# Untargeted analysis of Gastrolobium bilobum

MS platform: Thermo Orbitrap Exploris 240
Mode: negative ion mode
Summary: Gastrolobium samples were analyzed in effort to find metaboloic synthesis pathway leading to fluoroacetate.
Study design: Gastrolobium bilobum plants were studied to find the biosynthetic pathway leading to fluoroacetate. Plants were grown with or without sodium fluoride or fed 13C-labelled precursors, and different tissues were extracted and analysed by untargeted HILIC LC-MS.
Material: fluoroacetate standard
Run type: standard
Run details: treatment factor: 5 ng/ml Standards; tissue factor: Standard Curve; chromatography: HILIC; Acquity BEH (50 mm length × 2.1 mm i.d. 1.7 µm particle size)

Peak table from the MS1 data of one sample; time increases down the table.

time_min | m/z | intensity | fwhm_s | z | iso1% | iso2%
0.33 | 94.9250 | 2.3e4 | 1 | - | - | -
0.33 | 134.0347 | 2.3e4 | 1 | - | - | -
0.33 | 187.0612 | 3.3e4 | 3 | - | - | -
0.33 | 201.1133 | 2.6e4 | 2 | - | - | -
0.33 | 367.9063 | 2.6e4 | 3 | - | - | -
0.33 | 265.9506 | 2.3e4 | 5 | - | - | -
0.34 | 327.1611 | 5.2e4 | 2 | - | - | -
0.34 | 384.1921 | 3.6e4 | 4 | - | - | -
0.34 | 201.0768 | 3.4e4 | 1 | - | - | -
0.34 | 225.9781 | 2.6e4 | 7 | - | - | -
0.34 | 291.2001 | 6.2e4 | 3 | - | - | -
0.34 | 305.2159 | 4.7e4 | 3 | - | - | -
0.34 | 171.0663 | 3.0e4 | 4 | - | - | -
0.34 | 211.1341 | 2.5e4 | 1 | - | - | -
0.34 | 197.9632 | 1.4e5 | 6 | - | - | -
0.34 | 277.1843 | 4.5e4 | 4 | - | - | -
0.34 | 282.9164 | 3.8e4 | 4 | - | - | -
0.34 | 129.0193 | 2.6e4 | 4 | - | - | -
0.34 | 192.8406 | 2.4e4 | 2 | - | - | -
0.34 | 394.1735 | 2.4e4 | 1 | - | - | -
0.35 | 199.9813 | 1.9e5 | 2 | - | - | -
0.35 | 215.9292 | 2.5e4 | 2 | - | - | -
0.35 | 214.9289 | 2.5e5 | 2 | - | - | -
0.35 | 71.0138 | 9.2e4 | 2 | - | - | -
0.35 | 255.9320 | 6.6e4 | 1 | - | - | -
0.35 | 390.1567 | 4.3e4 | 2 | - | - | -
0.35 | 249.9970 | 2.2e5 | 1 | - | - | -
0.35 | 264.9446 | 8.7e4 | 1 | - | - | -
0.35 | 121.0295 | 7.7e4 | 1 | - | - | -
0.35 | 183.0663 | 5.6e4 | 4 | - | - | -
0.35 | 305.9476 | 3.9e4 | 1 | - | - | -
0.35 | 334.1191 | 3.8e4 | 2 | - | - | -
0.35 | 233.9029 | 3.3e4 | 2 | - | - | -
0.35 | 334.9750 | 2.4e4 | 1 | - | - | -
0.35 | 271.1234 | 2.3e4 | 1 | - | - | -
0.36 | 121.0394 | 2.6e4 | 3 | - | - | -
0.36 | 195.8552 | 3.9e4 | 4 | - | - | -
0.36 | 101.9414 | 3.1e4 | 15 | - | - | -
0.36 | 334.1309 | 2.5e4 | 1 | - | - | -
0.36 | 249.1530 | 1.5e5 | 1 | - | - | -
0.36 | 195.8109 | 1.1e5 | 6 | - | - | -
0.36 | 198.8507 | 6.4e4 | 4 | - | - | -
0.36 | 68.9958 | 5.4e4 | 3 | - | - | -
0.36 | 474.0413 | 4.4e4 | 2 | - | - | -
0.36 | 225.8699 | 3.8e4 | 2 | - | - | -
0.36 | 387.0211 | 3.3e4 | 5 | - | - | -
0.36 | 186.9059 | 3.1e4 | 1 | - | - | -
0.36 | 147.9630 | 2.8e4 | 3 | - | - | -
0.36 | 255.8222 | 2.5e5 | 4 | - | - | -
0.36 | 221.8747 | 2.2e5 | 2 | - | - | -
0.36 | 241.8990 | 2.0e5 | 2 | - | - | -
0.36 | 246.9274 | 7.9e4 | 2 | - | - | -
0.36 | 202.9653 | 5.6e4 | 1 | - | - | -
0.36 | 352.9925 | 5.4e4 | 2 | - | - | -
0.36 | 202.9290 | 5.3e4 | 5 | - | - | -
0.36 | 103.0401 | 4.8e4 | 1 | - | - | -
0.36 | 244.8968 | 4.3e4 | 2 | - | - | -
0.36 | 173.0456 | 3.4e4 | 3 | - | - | -
0.36 | 185.9625 | 3.3e4 | 1 | - | - | -
0.36 | 250.8918 | 3.2e4 | 2 | - | - | -
0.36 | 401.8992 | 3.2e4 | 4 | - | - | -
0.36 | 249.8489 | 3.1e4 | 3 | - | - | -
0.36 | 163.9120 | 2.9e4 | 2 | - | - | -
0.36 | 356.1717 | 2.4e4 | 4 | - | - | -
0.37 | 214.8800 | 2.2e5 | 4 | - | - | -
0.37 | 249.9217 | 2.0e5 | 4 | - | - | -
0.37 | 316.9213 | 1.4e5 | 3 | - | - | -
0.37 | 389.0636 | 1.0e5 | 2 | - | - | -
0.37 | 282.9022 | 7.3e4 | 1 | - | - | -
0.37 | 240.9021 | 7.2e4 | 1 | - | - | -
0.37 | 220.9269 | 5.8e4 | 2 | - | - | -
0.37 | 159.9191 | 5.6e4 | 1 | - | - | -
0.37 | 321.1668 | 4.9e4 | 2 | - | - | -
0.37 | 385.8481 | 3.6e4 | 2 | - | - | -
0.37 | 425.1349 | 3.6e4 | 2 | - | - | -
0.37 | 219.8454 | 3.3e4 | 1 | - | - | -
0.37 | 510.1117 | 2.8e4 | 1 | - | - | -
0.37 | 119.9076 | 2.7e4 | 9 | - | - | -
0.37 | 153.8686 | 2.6e5 | 6 | - | - | -
0.37 | 194.8557 | 1.7e5 | 4 | - | - | -
0.37 | 223.8724 | 1.6e5 | 1 | - | - | -
0.37 | 204.9320 | 1.2e5 | 4 | - | - | -
0.37 | 162.9137 | 1.0e5 | 2 | - | - | -
0.37 | 68.0016 | 9.3e4 | 4 | - | - | -
0.37 | 247.9175 | 6.6e4 | 4 | - | - | -
0.37 | 163.8974 | 5.7e4 | 5 | - | - | -
0.37 | 224.8270 | 5.3e4 | 2 | - | - | -
0.37 | 197.8522 | 5.0e4 | 5 | - | - | -
0.37 | 282.8412 | 3.9e4 | 1 | - | - | -
0.37 | 160.0377 | 3.8e4 | 11 | - | - | -
0.37 | 350.8894 | 3.6e4 | 1 | - | - | -
0.37 | 234.0344 | 3.1e4 | 11 | - | - | -
0.37 | 379.8655 | 3.0e4 | 3 | - | - | -
0.37 | 242.1762 | 2.8e4 | 7 | - | - | -
0.37 | 165.8947 | 2.7e4 | 1 | - | - | -
0.37 | 112.0153 | 2.5e4 | 1 | - | - | -
0.37 | 304.0859 | 2.5e5 | 4 | - | - | -
0.37 | 259.8162 | 1.1e5 | 2 | - | - | -
0.37 | 333.8996 | 6.1e4 | 4 | - | - | -
0.37 | 222.8300 | 4.4e4 | 2 | - | - | -
0.37 | 154.8688 | 4.3e4 | 4 | - | - | -
0.37 | 263.8898 | 2.6e4 | 1 | - | - | -
0.37 | 177.9084 | 2.5e4 | 2 | - | - | -
0.37 | 63.9926 | 3.6e4 | 3 | - | - | -
0.38 | 258.1711 | 5.5e4 | 2 | - | - | -
0.38 | 226.9092 | 4.9e4 | 5 | - | - | -
0.38 | 224.9088 | 4.6e4 | 4 | - | - | -
0.38 | 199.8508 | 3.7e4 | 15 | - | - | -
0.38 | 250.9267 | 3.6e4 | 4 | - | - | -
0.38 | 316.9094 | 1.5e5 | 12 | - | - | -
0.38 | 277.0669 | 9.1e4 | 6 | - | - | -
0.38 | 215.8768 | 5.3e4 | 10 | - | - | -
0.38 | 238.8931 | 5.1e4 | 6 | - | - | -
0.38 | 216.8766 | 5.9e4 | 4 | - | - | -
0.38 | 289.9021 | 3.9e4 | 9 | - | - | -
0.38 | 187.0611 | 2.8e4 | 1 | - | - | -
0.38 | 162.9399 | 1.4e5 | 5 | - | - | -
0.38 | 187.8610 | 1.3e5 | 4 | - | - | -
0.38 | 189.8579 | 9.0e4 | 4 | - | - | -
0.38 | 306.1418 | 4.2e4 | 1 | - | - | -
0.38 | 332.8953 | 3.9e4 | 5 | - | - | -
0.38 | 159.8869 | 3.8e4 | 4 | - | - | -
0.38 | 206.9215 | 2.7e4 | 1 | - | - | -
0.38 | 301.1210 | 2.6e4 | 2 | - | - | -
0.38 | 100.9291 | 2.4e4 | 1 | - | - | -
0.39 | 250.9197 | 3.1e4 | 5 | - | - | -
0.39 | 217.1194 | 2.7e4 | 2 | - | - | -
0.39 | 323.1322 | 2.4e4 | 1 | - | - | -
0.39 | 371.8611 | 2.3e4 | 3 | - | - | -
0.39 | 136.8630 | 5.5e4 | 1 | - | - | -
0.39 | 132.8679 | 1.3e5 | 28 | - | - | -
0.39 | 215.0926 | 4.7e4 | 2 | - | - | -
0.39 | 218.8765 | 3.7e4 | 7 | - | - | -
0.39 | 156.0182 | 2.9e4 | 2 | - | - | -
0.39 | 157.9313 | 2.9e4 | 1 | - | - | -
0.39 | 317.9101 | 2.8e4 | 4 | - | - | -
0.39 | 196.8532 | 1.6e5 | 4 | - | - | -
0.39 | 129.9364 | 8.9e4 | 24 | - | - | -
0.39 | 165.0229 | 3.0e4 | 2 | - | - | -
0.39 | 201.0768 | 6.7e4 | 2 | - | - | -
0.39 | 197.8899 | 3.4e4 | 5 | - | - | -
0.39 | 288.9142 | 2.9e4 | 4 | - | - | -
0.39 | 269.1313 | 2.7e4 | 2 | - | - | -
0.39 | 371.1712 | 2.6e4 | 1 | - | - | -
0.40 | 199.8050 | 8.6e4 | 5 | - | - | -
0.40 | 363.0458 | 6.2e4 | 1 | - | - | -
0.40 | 314.1392 | 6.0e4 | 1 | - | - | -
0.40 | 216.8807 | 4.3e4 | 4 | - | - | -
0.40 | 248.9303 | 2.8e4 | 2 | - | - | -
0.40 | 156.8658 | 2.8e4 | 4 | - | - | -
0.40 | 408.1695 | 2.6e4 | 1 | - | - | -
0.40 | 278.0681 | 2.5e5 | 1 | - | - | -
0.40 | 256.0860 | 7.1e4 | 1 | - | - | -
0.40 | 261.0779 | 6.3e4 | 1 | - | - | -
0.40 | 520.1656 | 4.7e4 | 1 | - | - | -
0.40 | 255.8832 | 4.5e4 | 4 | - | - | -
0.40 | 294.0421 | 4.3e4 | 1 | - | - | -
0.40 | 209.9490 | 3.2e4 | 1 | - | - | -
0.40 | 349.9160 | 3.2e4 | 1 | - | - | -
0.40 | 192.8405 | 2.4e4 | 2 | - | - | -
0.40 | 293.0157 | 4.6e4 | 1 | - | - | -
0.40 | 245.9028 | 3.4e4 | 4 | - | - | -
0.40 | 359.0261 | 3.4e4 | 3 | - | - | -
0.40 | 474.0416 | 2.7e4 | 1 | - | - | -
0.40 | 151.8741 | 2.4e4 | 1 | - | - | -
0.41 | 155.8656 | 1.9e5 | 5 | - | - | -
0.41 | 435.1879 | 1.3e5 | 1 | 1 | 17 | -
0.41 | 137.8918 | 6.7e4 | 10 | - | - | -
0.41 | 207.0697 | 5.7e4 | 2 | - | - | -
0.41 | 315.8335 | 4.3e4 | 5 | - | - | -
0.41 | 234.8200 | 4.2e4 | 3 | - | - | -
0.41 | 138.8901 | 2.9e4 | 7 | - | - | -
0.41 | 201.8591 | 2.7e4 | 3 | - | - | -
0.41 | 121.0394 | 2.7e4 | 3 | - | - | -
0.41 | 309.8605 | 2.5e4 | 2 | - | - | -
0.41 | 247.8923 | 8.6e4 | 4 | - | - | -
0.41 | 96.0203 | 3.8e4 | 21 | - | - | -
0.41 | 362.0446 | 3.3e4 | 5 | - | - | -
0.41 | 171.0122 | 3.3e4 | 1 | - | - | -
0.41 | 157.8627 | 3.3e4 | 5 | - | - | -
0.41 | 132.9002 | 6.9e4 | 11 | - | - | -
0.41 | 148.9702 | 4.5e4 | 6 | - | - | -
0.41 | 202.9064 | 3.8e4 | 9 | - | - | -
0.41 | 279.0639 | 3.6e4 | 8 | - | - | -
0.41 | 299.9298 | 2.5e4 | 2 | - | - | -
0.42 | 317.8305 | 3.7e4 | 6 | - | - | -
0.42 | 328.8498 | 2.9e4 | 4 | - | - | -
0.42 | 162.8392 | 2.6e4 | 2 | - | - | -
0.42 | 204.9246 | 7.7e4 | 4 | - | - | -
0.42 | 82.0285 | 2.8e4 | 3 | - | - | -
0.42 | 330.8470 | 2.3e4 | 1 | - | - | -
0.42 | 155.8741 | 3.6e4 | 15 | - | - | -
0.42 | 294.8310 | 3.0e4 | 2 | - | - | -
0.43 | 270.1711 | 3.0e4 | 2 | - | - | -
0.43 | 237.9497 | 2.9e4 | 3 | - | - | -
0.43 | 147.9629 | 2.5e4 | 1 | - | - | -
0.43 | 288.9144 | 3.0e4 | 2 | - | - | -
0.44 | 217.8798 | 2.8e4 | 4 | - | - | -
0.44 | 244.9762 | 2.4e4 | 2 | - | - | -
0.44 | 160.8422 | 2.5e4 | 2 | - | - | -
0.44 | 206.9216 | 2.5e4 | 8 | - | - | -
0.45 | 201.0769 | 4.2e4 | 2 | - | - | -
0.45 | 135.0425 | 3.1e4 | 6 | - | - | -
0.45 | 118.0159 | 2.4e4 | 3 | - | - | -
0.45 | 160.9184 | 5.2e4 | 9 | - | - | -
0.45 | 177.9131 | 2.4e4 | 6 | - | - | -
0.45 | 313.8366 | 4.9e4 | 1 | - | - | -
0.45 | 140.9861 | 2.5e4 | 3 | - | - | -
0.46 | 156.0183 | 3.9e4 | 6 | - | - | -
0.46 | 280.8983 | 3.4e4 | 2 | - | - | -
0.46 | 455.1377 | 2.8e4 | 2 | - | - | -
0.46 | 173.0456 | 2.7e4 | 5 | - | - | -
0.46 | 160.9355 | 4.4e4 | 3 | - | - | -
0.46 | 228.9445 | 2.4e4 | 1 | - | - | -
0.46 | 129.0194 | 2.4e4 | 2 | - | - | -
0.47 | 306.8806 | 2.5e4 | 3 | - | - | -
0.47 | 258.9157 | 2.5e4 | 1 | - | - | -
0.47 | 134.0473 | 3.4e4 | 3 | - | - | -
0.47 | 316.8906 | 2.6e4 | 3 | - | - | -
0.47 | 449.1503 | 1.2e5 | 2 | 1 | 24 | -
0.47 | 147.0186 | 3.6e4 | 2 | - | - | -
0.47 | 216.0878 | 3.4e4 | 4 | - | - | -
0.47 | 227.9066 | 2.6e4 | 3 | - | - | -
0.48 | 117.9287 | 9.5e4 | 14 | - | - | -
0.48 | 63.9926 | 2.7e4 | 3 | - | - | -
0.48 | 68.9958 | 6.2e4 | 5 | - | - | -
0.48 | 135.9210 | 3.4e4 | 2 | - | - | -
0.48 | 447.1346 | 4.0e4 | 4 | - | - | -
0.48 | 188.9496 | 1.1e5 | 2 | - | - | -
0.48 | 250.0480 | 2.9e4 | 6 | - | - | -
0.48 | 468.1669 | 2.8e4 | 2 | - | - | -
0.49 | 294.8310 | 2.9e4 | 3 | - | - | -
0.49 | 335.8913 | 3.1e4 | 9 | - | - | -
0.49 | 97.9650 | 2.6e4 | 14 | - | - | -
0.49 | 154.8688 | 2.6e4 | 3 | - | - | -
0.49 | 101.9809 | 3.0e4 | 5 | - | - | -
0.50 | 121.0394 | 2.6e4 | 7 | - | - | -
0.50 | 379.1565 | 2.3e4 | 1 | - | - | -
0.50 | 227.0591 | 4.6e4 | 13 | - | - | -
0.50 | 284.8412 | 3.1e4 | 7 | - | - | -
0.50 | 316.7392 | 2.8e4 | 3 | - | - | -
0.51 | 140.9862 | 2.4e4 | 2 | - | - | -
0.51 | 265.1479 | 4.2e4 | 7 | - | - | -
0.51 | 145.0506 | 2.4e4 | 4 | - | - | -
0.51 | 187.0976 | 2.3e4 | 2 | - | - | -
0.51 | 82.0284 | 2.9e4 | 1 | - | - | -
0.51 | 177.0920 | 2.4e4 | 2 | - | - | -
0.51 | 134.0346 | 3.2e4 | 5 | - | - | -
0.52 | 202.8821 | 4.0e4 | 12 | - | - | -
0.52 | 312.8362 | 1.6e5 | 29 | - | - | -
0.52 | 262.9760 | 2.9e4 | 10 | - | - | -
0.53 | 316.9480 | 3.0e4 | 10 | - | - | -
0.53 | 106.0285 | 2.4e4 | 1 | - | - | -
0.53 | 192.9288 | 3.0e4 | 3 | - | - | -
0.53 | 92.9280 | 5.0e4 | 14 | - | - | -
0.53 | 262.9075 | 2.8e4 | 1 | - | - | -
0.54 | 66.0098 | 8.0e4 | 2 | - | - | -
0.54 | 440.1358 | 2.9e4 | 4 | - | - | -
0.54 | 300.9203 | 2.9e4 | 5 | - | - | -
0.54 | 118.0159 | 2.7e4 | 2 | - | - | -
0.54 | 133.9918 | 4.7e4 | 4 | - | - | -
0.54 | 163.9857 | 2.3e4 | 4 | - | - | -
0.54 | 227.0543 | 3.3e4 | 1 | - | - | -
0.54 | 265.9120 | 2.6e4 | 3 | - | - | -
0.55 | 367.9063 | 3.2e4 | 17 | - | - | -
0.55 | 236.8305 | 2.3e4 | 9 | - | - | -
0.55 | 173.8288 | 3.7e4 | 12 | - | - | -
0.55 | 249.9424 | 2.5e4 | 1 | - | - | -
0.56 | 187.8610 | 2.3e4 | 2 | - | - | -
0.56 | 280.8984 | 3.7e4 | 11 | - | - | -
0.56 | 203.0742 | 2.5e4 | 18 | - | - | -
0.56 | 305.2158 | 3.2e4 | 12 | - | - | -
0.56 | 306.8806 | 2.6e4 | 2 | - | - | -
0.57 | 157.0118 | 3.4e4 | 6 | - | - | -
0.57 | 131.0350 | 5.9e4 | 2 | - | - | -
0.57 | 216.0126 | 2.9e4 | 2 | - | - | -
0.57 | 172.9580 | 2.6e4 | 11 | - | - | -
0.57 | 298.1567 | 2.4e4 | 3 | - | - | -
0.57 | 230.9602 | 4.6e4 | 2 | - | - | -
0.57 | 289.8905 | 4.1e4 | 10 | - | - | -
0.57 | 187.0977 | 2.8e4 | 2 | - | - | -
0.57 | 192.9114 | 2.7e4 | 6 | - | - | -
0.57 | 348.9074 | 8.2e4 | 8 | - | - | -
0.57 | 237.9497 | 2.7e4 | 1 | - | - | -
0.58 | 286.8839 | 3.0e4 | 4 | - | - | -
0.58 | 242.1762 | 2.5e4 | 10 | - | - | -
0.58 | 157.9009 | 8.1e4 | 38 | - | - | -
0.58 | 379.1566 | 3.3e4 | 5 | - | - | -
0.58 | 217.1194 | 3.2e4 | 8 | - | - | -
0.58 | 399.8441 | 2.5e4 | 4 | - | - | -
0.58 | 201.0768 | 3.9e4 | 3 | - | - | -
0.59 | 68.0016 | 8.6e4 | 8 | - | - | -
0.59 | 187.8610 | 2.8e4 | 1 | - | - | -
0.59 | 121.0394 | 3.2e4 | 2 | - | - | -
0.59 | 170.8333 | 2.4e4 | 8 | - | - | -
0.59 | 223.9084 | 3.1e4 | 13 | - | - | -
0.60 | 112.0152 | 2.7e4 | 7 | - | - | -
0.60 | 262.9077 | 2.7e4 | 4 | - | - | -
0.60 | 289.9017 | 2.4e4 | 5 | - | - | -
0.60 | 468.1667 | 2.7e4 | 3 | - | - | -
0.60 | 219.8722 | 2.8e4 | 8 | - | - | -
0.61 | 177.0922 | 2.8e4 | 1 | - | - | -
0.61 | 217.8540 | 2.5e4 | 2 | - | - | -
0.61 | 213.9371 | 2.6e4 | 3 | - | - | -
0.62 | 170.9443 | 3.7e4 | 14 | - | - | -
0.62 | 440.1359 | 3.5e4 | 8 | - | - | -
0.62 | 238.9317 | 3.6e4 | 19 | - | - | -
0.62 | 449.1501 | 9.3e4 | 4 | 1 | 24 | -
0.62 | 396.1463 | 2.7e4 | 2 | - | - | -
0.63 | 187.0612 | 6.5e4 | 3 | - | - | -
0.63 | 80.0016 | 3.9e4 | 6 | - | - | -
0.63 | 284.8412 | 2.7e4 | 1 | - | - | -
0.63 | 186.9342 | 2.4e4 | 6 | - | - | -
0.63 | 230.9602 | 3.7e4 | 2 | - | - | -
0.63 | 238.8932 | 2.9e4 | 4 | - | - | -
0.63 | 273.8829 | 2.6e4 | 21 | - | - | -
0.63 | 147.0187 | 2.9e4 | 2 | - | - | -
0.63 | 262.9760 | 2.8e4 | 5 | - | - | -
0.64 | 174.8871 | 3.9e4 | 13 | - | - | -
0.64 | 209.0854 | 2.4e4 | 2 | - | - | -
0.64 | 316.7391 | 3.3e4 | 4 | - | - | -
0.64 | 468.1673 | 2.4e4 | 1 | - | - | -
0.64 | 117.9287 | 8.5e4 | 7 | - | - | -
0.64 | 350.9693 | 2.6e4 | 1 | - | - | -
0.64 | 297.8229 | 3.1e4 | 15 | - | - | -
0.65 | 381.1741 | 3.0e4 | 15 | - | - | -
0.65 | 187.8611 | 3.3e4 | 4 | - | - | -
0.65 | 246.9274 | 3.0e4 | 7 | - | - | -
0.65 | 145.0394 | 2.7e4 | 2 | - | - | -
0.65 | 118.9309 | 2.9e4 | 1 | - | - | -
0.65 | 134.0346 | 2.7e4 | 4 | - | - | -
0.65 | 316.9481 | 2.7e4 | 3 | - | - | -
0.66 | 202.9289 | 2.7e4 | 5 | - | - | -
0.66 | 234.0343 | 3.2e4 | 3 | - | - | -
0.66 | 242.1762 | 3.1e4 | 12 | - | - | -
0.66 | 144.9918 | 2.6e4 | 6 | - | - | -
0.66 | 101.9315 | 2.5e4 | 5 | - | - | -
0.66 | 202.9064 | 2.4e4 | 1 | - | - | -
0.66 | 68.9958 | 6.7e4 | 15 | - | - | -
0.66 | 97.9650 | 2.6e4 | 6 | - | - | -
0.66 | 349.9110 | 2.4e4 | 8 | - | - | -
0.66 | 181.0718 | 2.4e4 | 2 | - | - | -
0.67 | 118.0159 | 2.5e4 | 1 | - | - | -
0.67 | 335.8915 | 2.5e4 | 3 | - | - | -
0.67 | 204.9318 | 2.9e4 | 17 | - | - | -
0.67 | 216.8805 | 3.3e4 | 10 | - | - | -
0.67 | 250.0479 | 3.2e4 | 1 | - | - | -
0.67 | 174.9262 | 2.3e4 | 5 | - | - | -
0.68 | 213.9372 | 2.6e4 | 2 | - | - | -
0.68 | 227.9068 | 2.5e4 | 2 | - | - | -
0.68 | 145.0507 | 3.5e4 | 5 | - | - | -
0.68 | 170.8333 | 2.5e4 | 8 | - | - | -
0.68 | 101.9414 | 2.4e4 | 2 | - | - | -
0.69 | 94.9250 | 3.8e4 | 17 | - | - | -
0.69 | 180.8998 | 2.4e4 | 1 | - | - | -
0.69 | 236.8304 | 2.7e4 | 2 | - | - | -
0.69 | 121.0393 | 2.7e4 | 2 | - | - | -
0.70 | 157.0117 | 2.7e4 | 11 | - | - | -
0.70 | 360.0020 | 2.6e4 | 4 | - | - | -
0.71 | 120.0316 | 1.7e5 | 15 | - | - | -
0.71 | 192.8406 | 2.5e4 | 7 | - | - | -
0.71 | 82.0285 | 2.8e4 | 4 | - | - | -
0.71 | 173.0457 | 2.4e4 | 1 | - | - | -
0.71 | 294.8310 | 2.4e4 | 8 | - | - | -
0.72 | 332.8835 | 2.3e4 | 1 | - | - | -
0.72 | 134.0347 | 2.5e4 | 7 | - | - | -
0.72 | 305.8761 | 2.4e4 | 5 | - | - | -
0.72 | 137.0357 | 2.6e4 | 4 | - | - | -
0.72 | 202.9063 | 2.5e4 | 5 | - | - | -
0.72 | 203.0737 | 2.4e4 | 2 | - | - | -
0.73 | 227.0596 | 4.5e4 | 7 | - | - | -
0.73 | 144.9159 | 3.2e4 | 3 | - | - | -
0.73 | 262.9760 | 2.4e4 | 2 | - | - | -
0.73 | 329.8107 | 2.9e4 | 2 | - | - | -
0.73 | 162.9137 | 2.9e4 | 16 | - | - | -
0.73 | 118.9308 | 2.4e4 | 2 | - | - | -
0.73 | 63.9926 | 2.7e4 | 7 | - | - | -
0.74 | 332.8955 | 2.5e4 | 1 | - | - | -
0.74 | 333.8996 | 2.4e4 | 6 | - | - | -
0.74 | 265.9723 | 2.7e4 | 4 | - | - | -
0.74 | 112.9993 | 2.4e4 | 1 | - | - | -
0.75 | 317.8308 | 2.6e4 | 2 | - | - | -
0.75 | 468.1671 | 2.6e4 | 7 | - | - | -
0.75 | 170.9443 | 3.0e4 | 3 | - | - | -
0.75 | 316.9480 | 2.8e4 | 7 | - | - | -
0.75 | 118.0160 | 2.7e4 | 3 | - | - | -
0.75 | 172.9580 | 2.7e4 | 5 | - | - | -
0.75 | 289.9019 | 3.4e4 | 9 | - | - | -
0.76 | 334.8918 | 4.0e4 | 33 | - | - | -
0.76 | 449.1501 | 3.9e4 | 4 | - | - | -
0.76 | 332.8834 | 2.6e4 | 5 | - | - | -
0.76 | 192.9114 | 2.7e4 | 6 | - | - | -
0.76 | 187.0976 | 2.7e4 | 8 | - | - | -
0.76 | 236.8306 | 2.5e4 | 2 | - | - | -
0.76 | 233.9363 | 4.0e4 | 1 | - | - | -
0.77 | 289.8906 | 2.9e4 | 4 | - | - | -
0.77 | 68.0016 | 1.1e5 | 2 | - | - | -
0.77 | 314.8787 | 3.5e4 | 17 | - | - | -
0.77 | 173.0456 | 3.0e4 | 5 | - | - | -
0.77 | 199.0066 | 2.4e4 | 5 | - | - | -
